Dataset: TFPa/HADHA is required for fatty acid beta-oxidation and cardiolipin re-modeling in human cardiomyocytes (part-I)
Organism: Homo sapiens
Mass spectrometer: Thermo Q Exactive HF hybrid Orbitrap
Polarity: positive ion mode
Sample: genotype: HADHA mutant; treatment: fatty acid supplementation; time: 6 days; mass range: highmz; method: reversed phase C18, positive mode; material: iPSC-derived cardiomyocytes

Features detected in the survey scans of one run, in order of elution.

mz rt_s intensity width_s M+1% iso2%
1510.6026 340 6.6e4 7 107 -
1598.1148 340 5.4e4 3 - -
1975.3768 340 4.8e4 4 - -
1549.5838 340 4.8e4 4 - -
1988.3647 340 4.8e4 4 - -
1521.5998 341 6.1e4 5 - -
1980.3656 341 5.3e4 4 - -
1989.8870 341 3.3e4 2 - -
1519.1902 341 3.4e5 5 - -
1555.1841 341 2.9e5 3 - -
1629.1802 341 1.0e5 3 - -
1932.4109 341 8.0e4 2 - -
1307.7931 341 7.6e4 3 96 -
1622.1992 341 4.5e4 4 - -
1806.2406 341 3.3e4 3 - -
1600.1163 342 9.2e4 3 98 -
1514.6069 342 5.1e4 4 99 -
1568.2011 342 2.9e5 3 44 -
1646.2058 342 1.2e5 3 - -
1240.8221 342 1.1e5 5 - -
1981.3630 342 1.1e5 8 120 82
1648.2182 342 1.1e5 3 67 -
1605.1848 342 1.0e5 4 - -
1939.9059 342 1.0e5 4 - -
1548.6244 342 9.9e4 4 - -
1937.4023 342 9.7e4 7 86 83
1916.3959 342 9.3e4 4 - -
1544.6146 342 8.2e4 8 - -
1897.3813 342 8.1e4 5 - -
1532.6240 342 7.3e4 8 - -
1530.6085 342 7.3e4 7 - -
1601.2209 342 7.2e4 5 - -
1527.6129 342 6.7e4 5 - -
1570.6483 342 6.0e4 2 - -
1537.6187 342 5.9e4 3 - -
1889.8817 342 5.9e4 4 121 -
1518.6001 342 4.9e4 5 - -
1993.3803 342 4.7e4 5 - -
1529.6108 342 4.3e4 4 - -
1262.8048 342 3.8e4 4 - -
1910.8917 342 9.2e4 6 - -
1905.9014 342 8.6e4 5 - -
1941.4072 342 8.1e4 2 - -
1909.3990 342 7.5e4 6 - -
1554.6302 342 7.5e4 2 - -
1555.6135 342 7.3e4 5 - -
1564.6242 342 6.8e4 6 139 -
1557.6280 342 6.2e4 3 - -
1506.6066 342 5.8e4 2 - -
1550.6072 342 5.8e4 4 161 -
1552.6231 343 1.2e5 3 - -
1924.9027 343 1.0e5 4 114 104
1912.8957 343 9.7e4 4 - -
1935.4064 343 8.4e4 2 118 -
1915.8921 343 8.4e4 4 - -
1561.6297 343 6.8e4 3 - -
1883.8859 343 6.3e4 3 101 77
1550.6370 343 6.2e4 3 120 -
1989.3660 343 3.0e5 3 109 83
1632.2319 343 2.1e5 3 118 105
1517.1002 343 1.9e5 6 - -
1219.8020 343 1.5e5 4 67 -
1545.2106 343 1.4e5 3 - -
1929.8895 343 1.3e5 6 - -
1964.3546 343 1.3e5 2 73 -
1551.1597 343 1.3e5 2 - -
1468.1061 343 1.2e5 2 80 -
1647.2110 343 1.2e5 3 - -
1261.8017 343 1.1e5 5 - -
1492.0786 343 1.1e5 4 130 -
1917.9091 343 1.1e5 5 - -
1940.9021 343 1.0e5 5 - -
1930.3968 343 1.0e5 6 - -
1531.6121 343 9.9e4 5 - -
1932.8959 343 9.8e4 6 - -
1960.9073 343 9.7e4 3 - -
1540.6346 343 9.4e4 4 - -
1907.3920 343 9.3e4 4 - -
1919.3842 343 8.7e4 5 - -
1891.8772 343 8.6e4 3 - -
1543.6145 343 8.6e4 4 - -
1928.3956 343 8.4e4 6 - -
1904.3906 343 8.1e4 5 137 -
1567.6169 343 8.1e4 7 102 -
1951.9114 343 7.8e4 3 - -
1289.0853 343 7.8e4 2 104 -
1593.1039 343 7.8e4 9 - -
1890.3718 343 7.5e4 6 115 -
1902.8779 343 7.3e4 5 - -
1528.6280 343 7.1e4 4 - -
1545.6051 343 7.0e4 7 - -
1897.8779 343 6.9e4 5 - -
1900.3842 343 6.5e4 8 102 -
1922.9089 343 6.3e4 4 161 -
1893.8752 343 6.2e4 3 - -
1879.3776 343 6.1e4 4 - -
1888.3794 343 5.8e4 4 - -
1519.6145 343 5.7e4 7 - -
1573.6327 343 5.0e4 4 121 -
1577.6225 343 4.9e4 4 - -
1524.6079 343 4.8e4 2 - -
1520.2080 344 2.3e5 3 - -
1895.8833 344 8.1e4 6 - -
1942.8934 344 8.0e4 6 - -
1936.9028 344 8.0e4 7 104 101
1951.4015 344 7.9e4 4 - -
1898.3848 344 7.7e4 6 - -
1475.0600 344 7.7e4 4 - -
1556.6149 344 7.7e4 6 - -
1973.4075 344 5.4e4 7 - -
1511.5933 344 5.1e4 4 - -
1654.1999 344 2.8e5 4 91 50
1961.4035 344 8.1e4 6 - -
1963.9095 344 7.9e4 3 92 -
1953.8962 345 9.4e4 4 - -
1676.1754 345 8.3e4 3 112 -
1541.6244 345 7.9e4 7 - -
1500.0802 345 2.3e5 3 130 -
1942.3959 345 1.2e5 7 76 -
1966.3938 345 1.1e5 5 - -
1946.3989 345 1.0e5 6 - -
1955.9003 345 9.7e4 7 - -
1970.8941 345 7.8e4 4 - -
1984.3863 345 7.4e4 9 90 -
1957.4024 345 7.4e4 5 - -
1576.6301 345 7.3e4 4 - -
1951.8853 345 6.7e4 4 122 -
1973.8980 345 6.6e4 7 100 -
1581.6120 345 6.2e4 4 - -
1547.6113 345 6.0e4 8 - -
1587.6270 345 5.1e4 3 - -
1996.8911 345 3.9e4 4 132 -
1964.3897 346 9.7e4 4 - -
1578.6122 346 7.3e4 2 116 -
1939.8840 346 6.7e4 8 - -
1569.6056 346 6.3e4 4 64 77
1566.6210 346 6.1e4 7 - -
1948.3874 346 4.9e4 9 138 -
1984.8878 346 4.5e4 3 148 -
1632.1312 346 2.3e5 4 78 68
1508.1919 346 2.0e5 7 38 -
1488.1385 346 2.0e5 3 68 -
1608.1210 346 1.6e5 4 - -
1706.1564 346 1.5e5 4 133 67
1578.1262 346 1.3e5 2 - -
1945.8900 346 9.6e4 2 - -
1947.8870 346 9.5e4 3 71 86
1959.3847 346 9.4e4 3 86 -
1935.3836 346 8.8e4 6 - -
1934.8907 346 8.8e4 7 - -
1958.8949 346 8.3e4 6 95 98
1953.4087 346 8.2e4 5 102 -
1966.8952 346 8.1e4 6 88 99
1979.8948 346 7.4e4 6 66 86
1980.3979 346 7.2e4 6 74 101
1983.9093 346 7.2e4 3 - -
1974.3787 346 7.2e4 9 119 99
1993.4016 346 7.1e4 4 71 -
1992.8982 346 7.0e4 5 75 66
1962.4097 346 6.6e4 9 125 -
1612.6287 346 6.4e4 4 - -
1592.6233 346 6.0e4 4 - -
1728.1391 346 6.0e4 4 94 66
1559.5998 346 5.6e4 4 - -
1539.6022 346 5.5e4 3 - -
1520.6231 346 5.5e4 5 - -
1635.6161 346 5.4e4 2 84 -
1986.9125 346 5.1e4 3 114 -
1638.6127 346 4.0e4 3 - -
1627.6187 346 3.6e4 3 - -
1552.0935 347 2.1e5 7 116 -
1638.0935 347 1.9e5 5 94 67
1642.1380 347 1.5e5 5 100 57
1968.3968 347 9.1e4 5 92 89
1576.0857 347 8.4e4 5 75 -
1424.1306 347 7.9e4 4 - -
1584.6249 347 7.8e4 4 - -
1956.8832 347 7.7e4 5 - -
1954.8998 347 7.3e4 8 - -
1402.0609 347 7.2e4 3 - -
1601.6107 347 6.7e4 3 70 89
1658.1402 347 6.6e4 3 93 -
1664.1175 347 5.7e4 4 - -
1680.2148 347 5.6e4 4 138 -
1624.6114 347 5.5e4 4 - -
1589.6010 347 5.4e4 4 119 -
1594.6051 347 5.2e4 6 - -
1536.6211 347 5.2e4 6 - -
1996.3852 347 5.2e4 3 - -
1549.6164 347 5.2e4 3 - -
1998.3886 347 5.1e4 3 103 -
1971.8812 347 4.6e4 5 - -
1552.6004 348 3.9e4 3 - -
1422.1266 348 1.9e5 3 82 -
1524.6156 348 4.2e4 4 - -
1610.2442 348 1.9e5 4 68 -
1544.2257 348 1.7e5 5 - -
1634.2455 348 1.5e5 3 123 52
1574.1905 348 1.5e5 4 - -
1548.0742 348 1.0e5 3 125 -
1676.2612 348 9.2e4 4 117 74
1383.8495 348 8.6e4 4 87 34
1444.1082 348 6.7e4 3 83 -
1626.1281 348 6.0e4 4 - -
1556.1942 348 5.8e4 3 - -
1628.1249 348 5.7e4 3 - -
1660.0712 348 5.4e4 4 134 -
1520.2281 348 5.4e4 2 - -
1585.1240 348 5.3e4 4 - -
1940.8772 348 5.1e4 9 - -
1616.2159 348 5.1e4 2 - -
1979.3859 348 4.6e4 3 - -
1308.8205 348 4.2e4 4 - -
1972.8808 348 4.0e4 2 - -
1545.5829 348 4.0e4 3 - -
1990.9016 348 3.9e4 2 - -
1616.6218 348 3.5e4 4 - -
1540.0644 349 1.0e5 3 124 -
1574.0732 349 7.5e4 4 107 -
1472.0396 349 5.4e4 3 - -
1333.8333 349 5.1e4 4 - -
1571.0514 349 4.8e4 2 - -
1582.0959 349 4.2e4 2 131 -
1974.8743 349 4.1e4 2 - -
1654.0996 349 3.6e4 2 - -
1637.1413 349 3.5e4 3 - -
1320.1168 349 2.5e5 3 86 37
1451.0634 349 2.0e5 3 - -
1550.0799 349 9.1e4 7 - -
1473.0440 349 8.5e4 2 56 -
1352.0474 349 7.9e4 3 80 -
1576.1870 349 7.0e4 3 - -
1304.0864 349 5.7e4 3 88 -
1950.3889 349 4.7e4 4 - -
1942.3732 349 4.6e4 4 - -
1976.8803 349 4.5e4 4 - -
1563.0620 349 4.5e4 2 116 -
1950.8592 349 4.3e4 2 - -
1983.8703 349 4.2e4 3 - -
1578.6146 349 4.1e4 2 - -
1437.1041 349 3.6e4 2 - -
1923.3908 349 3.5e4 3 - -
1595.6149 349 3.4e4 2 - -
1326.0693 349 8.9e4 3 86 55
1545.2330 349 8.8e4 3 - -
1963.8854 349 4.2e4 4 - -
1420.0781 349 4.0e4 3 - -
1436.9878 349 3.9e4 1 102 -
1581.1202 349 3.3e4 2 - -
1346.1311 350 2.3e5 2 81 34
1370.1320 350 1.9e5 2 81 45
1568.2298 350 1.9e5 2 91 27
1412.1429 350 1.7e5 3 88 52
1415.0062 350 1.5e5 3 75 45
1551.1931 350 1.5e5 3 32 -
1471.1271 350 8.8e4 2 - -
1344.1171 350 8.8e4 3 92 -
1556.0955 350 5.6e4 1 - -
1952.3722 350 5.5e4 2 - -
1962.3765 350 5.4e4 4 70 -
1466.0775 350 4.8e4 4 112 -
1250.0382 350 4.8e4 2 - -
1338.9748 350 4.7e4 2 94 -
1919.3938 350 3.7e4 2 - -
1334.8357 350 3.5e4 3 - -
1459.0879 350 3.5e4 2 - -
1325.9028 350 1.9e5 3 85 40
1370.9588 350 1.2e5 2 99 -
1347.8816 350 1.1e5 2 88 55
1540.0811 350 8.3e4 3 - -
1334.0937 350 6.8e4 3 87 54
1965.3774 350 5.2e4 2 - -
1940.3598 350 5.1e4 2 - -
1577.0927 350 4.8e4 4 - -
1592.0914 350 4.6e4 2 - -
1522.5958 350 4.2e4 2 - -
1938.3785 350 4.2e4 2 86 -
1891.8708 350 3.6e4 3 - -
1656.1276 350 3.3e4 2 - -
1413.0031 350 6.0e4 2 - -
1345.9360 351 1.4e5 3 - -
1217.9917 351 1.2e5 3 - -
1400.0493 351 1.2e5 3 95 -
1588.0735 351 1.2e5 3 116 -
1498.0578 351 1.1e5 3 - -
1610.0602 351 5.2e4 2 - -
1422.0249 351 4.7e4 1 121 -
1928.8587 351 4.7e4 1 - -
1914.3749 351 4.1e4 6 93 -
1927.3657 351 4.5e4 2 - -
1566.0949 351 2.5e5 3 - -
1470.0229 351 1.4e5 2 97 -
1468.0808 351 9.8e4 3 81 -
1507.5758 351 7.5e4 2 81 57
1442.0260 351 4.8e4 2 121 -
1925.3483 351 4.3e4 2 - -
1448.1412 351 3.3e5 5 85 40
1276.0533 351 2.6e5 2 82 44
1562.1538 351 2.6e5 2 - -
1345.8325 351 2.5e5 3 72 -
1446.0938 351 2.3e5 3 89 -
1516.0688 351 1.9e5 1 100 -
1254.0708 351 1.5e5 2 86 33
1470.1152 351 1.2e5 8 86 -
1811.8436 351 1.2e5 2 56 61
1386.1272 351 1.1e5 5 102 -
1489.1407 351 1.1e5 2 59 -
1386.9739 351 1.1e5 2 116 -
1426.5618 351 9.9e4 2 - -
1893.8658 351 8.5e4 2 - -
1471.5662 351 8.4e4 2 85 73
1856.8601 351 8.3e4 2 124 107
1460.5770 351 8.1e4 2 109 -
1539.0450 351 7.2e4 2 - -
1823.8422 351 7.1e4 2 - -
1823.3417 351 7.1e4 2 106 -
1867.8564 351 7.0e4 2 - -
1319.8188 351 6.9e4 2 - -
1519.6022 351 6.5e4 4 - -
1917.3655 351 6.4e4 2 - -
1843.8602 351 6.2e4 4 123 -
1844.3436 351 6.0e4 2 129 -
1821.8373 351 5.9e4 2 133 -
1926.8659 351 5.9e4 4 - -
1904.3610 351 5.9e4 2 - -
1877.3440 351 5.6e4 1 - -
1889.8497 351 5.0e4 3 - -
1905.8750 351 5.0e4 2 - -
1533.5980 351 4.8e4 9 - -
1483.5676 351 4.4e4 2 - -
1499.0603 352 1.3e5 4 - -
1883.3637 352 1.0e5 3 - -
1485.5845 352 1.0e5 2 72 87
1870.3604 352 1.0e5 2 - -
1802.3432 352 9.8e4 2 86 -
1835.8535 352 9.6e4 3 116 -
1802.8402 352 9.3e4 2 66 -
1891.8671 352 9.1e4 2 - -
1881.8666 352 9.0e4 2 - -
1846.8524 352 8.9e4 2 113 -
1496.5782 352 8.6e4 4 91 -
1791.8442 352 8.5e4 2 - -
1813.3434 352 8.4e4 2 78 -
1462.5680 352 8.1e4 3 73 72
1825.8582 352 7.8e4 3 117 -
1880.3621 352 7.6e4 2 - -
1487.0987 352 7.0e4 2 - -
1488.1253 352 6.7e4 2 - -
1559.1177 352 6.5e4 5 145 -
1832.3415 352 5.1e4 3 121 -
1451.5725 352 1.5e5 2 173 -
1827.3526 352 1.4e5 2 120 -
1861.8577 352 1.3e5 3 122 -
1604.1628 352 1.0e5 3 - -
1815.8514 352 9.5e4 3 154 -
1791.3492 352 8.4e4 2 88 -
1894.3639 352 7.6e4 3 - -
1857.3663 352 7.3e4 5 141 -
1440.0768 352 4.8e4 2 - -
1476.5761 353 1.4e5 3 56 -
1606.1782 353 1.3e5 3 - -
1850.8630 353 1.2e5 4 113 -
1850.3617 353 1.2e5 4 100 -
1874.3526 353 1.1e5 4 - -
1898.3709 353 1.0e5 3 - -
1381.0816 353 8.7e4 5 - -
1543.0730 353 8.2e4 5 - -
1552.6040 353 3.6e4 3 - -
1553.1849 353 1.4e5 3 - -
1510.5895 353 8.3e4 4 115 -
1324.8518 353 5.6e4 4 - -
1529.2002 354 3.4e5 2 - -
1609.2169 354 2.6e5 4 - -
1490.5985 354 1.9e5 3 45 -
1442.0955 354 1.8e5 3 88 49
1453.0781 354 1.8e5 6 - -
1559.2161 354 1.7e5 2 - -
1454.3078 354 1.5e5 3 83 -
1882.8835 354 1.5e5 7 - -
1882.3762 354 1.5e5 7 - -
1829.3653 354 1.3e5 2 52 -
1460.1179 354 1.3e5 4 - -
1885.8810 354 1.3e5 6 126 -
1453.8798 354 1.3e5 2 - -
1352.8438 354 1.3e5 5 - -
1869.3702 354 1.3e5 5 - -
1465.5864 354 1.1e5 3 - -
1676.2626 354 1.0e5 3 116 -
1471.0928 354 9.4e4 2 - -
1871.3774 354 9.2e4 5 119 -
1840.3563 354 8.6e4 4 194 -
1523.5895 354 8.0e4 5 57 -
1499.5962 354 7.8e4 3 78 -
1535.6029 354 7.8e4 5 - -
1555.2248 354 7.1e4 2 - -
1468.1141 354 6.8e4 2 - -
1265.8415 354 6.2e4 3 - -
1485.1128 354 2.6e5 3 - -
1891.8794 354 2.3e5 4 - -
1890.3727 354 2.0e5 4 160 -
